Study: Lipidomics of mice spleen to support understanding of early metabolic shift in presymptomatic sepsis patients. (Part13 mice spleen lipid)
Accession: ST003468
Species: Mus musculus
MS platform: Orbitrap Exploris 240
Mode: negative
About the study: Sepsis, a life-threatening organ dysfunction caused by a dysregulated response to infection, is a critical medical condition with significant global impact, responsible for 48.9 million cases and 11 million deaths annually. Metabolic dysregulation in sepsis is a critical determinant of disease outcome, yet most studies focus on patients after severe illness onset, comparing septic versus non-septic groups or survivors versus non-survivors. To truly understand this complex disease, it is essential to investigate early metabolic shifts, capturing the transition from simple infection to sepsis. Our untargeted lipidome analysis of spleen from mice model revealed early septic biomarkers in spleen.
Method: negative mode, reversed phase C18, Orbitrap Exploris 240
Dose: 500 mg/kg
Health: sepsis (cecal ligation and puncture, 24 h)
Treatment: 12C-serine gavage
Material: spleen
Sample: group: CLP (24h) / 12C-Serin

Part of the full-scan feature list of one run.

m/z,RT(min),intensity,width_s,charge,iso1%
476.085,3.04,2.3e5,5,1,33
594.396,3.04,2.2e5,3,1,42
644.106,3.04,1.6e5,4,-,-
277.184,3.04,1.4e5,5,-,-
426.103,3.05,4.8e5,4,1,19
355.158,3.05,4.3e5,4,1,31
421.226,3.05,4.1e5,5,1,24
374.132,3.05,2.9e5,5,1,24
467.190,3.05,2.0e5,6,1,25
255.233,3.05,1.9e5,4,-,-
440.155,3.05,1.8e5,3,1,18
417.207,3.05,1.7e5,5,1,29
225.897,3.05,1.3e5,9,-,-
420.068,3.06,3.3e5,5,1,26
219.892,3.06,2.2e5,6,-,-
221.889,3.07,1.7e5,7,-,-
229.921,3.07,1.5e5,7,-,-
744.047,3.10,7.1e5,3,1,66
219.845,3.10,5.4e5,9,-,-
734.018,3.10,5.2e5,3,1,69
205.840,3.10,2.8e5,6,-,-
207.837,3.10,2.4e5,8,-,-
738.013,3.10,2.4e5,3,-,-
217.866,3.10,1.6e5,7,-,-
255.822,3.10,1.3e5,6,-,-
210.950,3.11,5.0e5,10,-,-
256.955,3.11,4.4e5,4,-,-
221.842,3.11,3.8e5,9,-,-
493.242,3.11,3.3e5,5,1,29
215.868,3.11,2.6e5,7,-,-
299.002,3.11,1.8e5,5,-,-
502.137,3.11,1.5e5,9,1,26
229.874,3.11,1.3e5,7,-,-
522.136,3.12,7.2e5,3,-,-
597.100,3.12,6.0e5,3,-,-
486.159,3.12,3.5e5,3,-,-
505.172,3.12,2.4e5,3,-,-
480.170,3.12,2.3e5,3,-,-
239.949,3.12,1.4e5,8,-,-
516.147,3.12,1.4e5,3,-,-
545.272,3.12,1.4e5,2,-,-
745.118,3.13,8.0e5,4,1,73
655.068,3.13,5.5e5,4,1,52
861.458,3.13,1.8e5,6,-,-
858.462,3.13,1.3e5,5,-,-
700.168,3.14,4.5e5,6,1,32
717.105,3.14,2.6e5,5,1,63
541.257,3.14,2.4e5,6,1,27
457.226,3.15,6.6e5,4,1,30
632.181,3.15,5.1e5,5,1,29
288.936,3.15,4.1e5,7,1,19
772.453,3.15,4.0e5,4,1,58
457.298,3.15,2.8e5,7,1,28
731.065,3.15,2.4e5,5,-,-
762.425,3.15,2.2e5,3,1,49
378.918,3.15,2.1e5,13,-,-
337.205,3.15,2.1e5,3,-,-
508.876,3.15,2.0e5,25,-,-
508.282,3.15,1.7e5,3,-,-
789.444,3.15,1.5e5,3,1,46
377.272,3.15,1.4e5,12,1,28
502.223,3.16,1.0e6,5,1,25
791.583,3.16,9.4e5,3,1,40
277.184,3.16,6.1e5,4,1,13
265.148,3.16,6.1e5,4,1,16
291.200,3.16,5.7e5,4,1,17
403.306,3.16,5.4e5,4,1,20
570.211,3.16,4.5e5,7,1,32
281.249,3.16,4.4e5,3,1,24
293.179,3.16,4.0e5,4,1,17
309.174,3.16,3.7e5,4,-,-
445.275,3.16,3.7e5,7,1,22
1470.181,3.16,3.6e5,3,1,64
807.577,3.16,3.5e5,4,-,-
372.901,3.16,3.1e5,18,-,-
305.216,3.16,3.1e5,4,-,-
739.566,3.16,3.0e5,4,1,61
523.252,3.16,3.0e5,7,1,31
781.557,3.16,2.7e5,4,1,48
1081.903,3.16,2.5e5,3,1,58
843.490,3.16,2.3e5,3,1,42
381.174,3.16,2.2e5,5,1,22
790.586,3.16,2.2e5,3,-,-
353.200,3.16,2.1e5,4,-,-
841.489,3.16,2.0e5,3,1,71
603.228,3.16,1.6e5,5,1,50
639.556,3.16,1.4e5,3,-,-
638.198,3.16,1.4e5,5,1,29
319.231,3.16,1.3e5,4,-,-
576.863,3.16,1.3e5,14,-,-
1005.498,3.16,1.3e5,3,1,59
397.226,3.16,1.3e5,4,-,-
677.139,3.16,1.2e5,4,-,-
440.889,3.17,4.2e5,20,1,13
249.978,3.17,3.2e5,24,-,-
248.900,3.17,2.7e5,7,-,-
310.931,3.17,2.4e5,24,-,-
732.065,3.17,1.9e5,3,1,75
936.419,3.17,1.5e5,3,-,-
343.994,3.17,1.4e5,6,-,-
859.459,3.18,2.1e5,6,1,73
768.156,3.18,1.8e5,7,-,-
597.079,3.19,3.1e5,3,1,52
299.026,3.19,2.5e5,5,-,-
371.066,3.19,2.0e5,7,-,-
857.462,3.19,1.9e5,5,-,-
507.121,3.19,1.6e5,21,-,-
373.045,3.20,9.9e5,10,1,29
492.194,3.20,7.7e5,8,1,24
486.159,3.20,3.9e5,3,-,-
480.170,3.20,2.5e5,3,-,-
505.172,3.20,2.1e5,3,-,-
522.136,3.22,7.0e5,3,1,26
516.147,3.22,1.4e5,3,-,-
442.089,3.22,1.3e5,3,-,-
631.078,3.22,1.3e5,3,-,-
444.087,3.22,1.2e5,3,-,-
493.242,3.23,4.1e5,31,1,26
541.148,3.23,3.0e5,3,-,-
543.146,3.23,1.8e5,3,-,-
754.077,3.23,1.8e5,5,-,-
504.134,3.23,1.5e5,3,-,-
755.077,3.23,1.5e5,10,-,-
665.137,3.24,1.0e6,3,1,58
684.059,3.24,5.9e5,3,-,-
463.095,3.24,3.8e5,4,1,42
686.058,3.24,3.4e5,3,-,-
593.123,3.24,2.9e5,5,1,61
674.128,3.25,1.0e6,4,1,54
710.049,3.25,1.0e6,3,1,60
567.088,3.25,5.5e5,3,1,49
676.028,3.25,4.4e5,5,1,48
704.016,3.25,3.9e5,4,1,36
1226.271,3.25,2.0e5,3,-,-
737.994,3.26,5.3e5,3,-,-
203.074,3.26,2.9e5,4,-,-
491.090,3.26,2.6e5,4,1,31
684.089,3.26,2.0e5,5,1,56
699.108,3.26,1.6e5,3,-,-
201.071,3.26,1.4e5,5,-,-
449.079,3.27,1.1e6,4,1,25
598.130,3.27,7.3e5,4,1,53
1125.188,3.27,7.2e5,3,1,76
1124.188,3.27,6.2e5,3,-,-
607.137,3.27,6.1e5,4,1,56
203.087,3.27,5.7e5,5,-,-
720.011,3.27,4.8e5,4,1,53
658.004,3.27,4.1e5,3,1,44
730.039,3.27,3.6e5,4,1,48
678.061,3.27,2.9e5,4,1,62
694.110,3.27,2.0e5,4,-,-
701.085,3.27,1.8e5,3,-,-
606.140,3.27,1.7e5,4,-,-
649.131,3.28,9.1e5,4,1,48
668.033,3.28,7.0e5,4,1,51
693.034,3.28,6.0e5,3,1,48
683.007,3.28,3.8e5,3,1,63
623.108,3.28,3.1e5,4,-,-
625.030,3.28,2.4e5,4,1,63
625.106,3.28,2.0e5,4,-,-
719.092,3.28,1.8e5,4,-,-
848.058,3.29,1.5e5,5,-,-
829.134,3.29,1.3e5,5,-,-
880.263,3.29,1.3e5,3,-,-
321.904,3.29,1.3e5,32,-,-
736.017,3.30,3.6e5,3,1,52
746.047,3.30,3.6e5,5,1,44
595.101,3.31,1.8e5,4,1,52
256.955,3.32,5.3e5,27,-,-
745.117,3.32,2.5e5,4,1,72
502.137,3.32,2.3e5,16,1,27
229.921,3.32,2.2e5,13,-,-
225.897,3.32,1.9e5,11,-,-
655.068,3.32,1.3e5,3,1,47
731.066,3.33,8.1e5,3,1,69
219.845,3.33,7.7e5,26,-,-
210.950,3.33,6.7e5,26,-,-
215.868,3.33,3.5e5,12,-,-
821.115,3.33,3.3e5,3,1,78
297.047,3.33,2.9e5,5,-,-
217.866,3.33,2.3e5,12,-,-
470.103,3.33,2.1e5,3,1,20
468.106,3.33,2.0e5,3,-,-
239.949,3.33,1.5e5,25,-,-
231.918,3.33,1.4e5,9,-,-
641.107,3.35,6.6e5,3,1,56
221.842,3.35,5.2e5,12,-,-
221.025,3.35,2.9e5,32,-,-
803.105,3.35,2.4e5,3,1,52
229.874,3.35,1.9e5,14,-,-
257.819,3.35,1.7e5,14,-,-
219.892,3.35,1.5e5,8,-,-
494.106,3.35,1.4e5,30,1,29
512.166,3.35,1.4e5,12,1,34
785.092,3.36,6.2e5,3,1,62
805.992,3.36,3.3e5,3,1,58
787.069,3.36,2.6e5,3,-,-
299.002,3.36,2.3e5,31,-,-
788.068,3.36,2.2e5,3,1,76
255.822,3.36,2.0e5,13,-,-
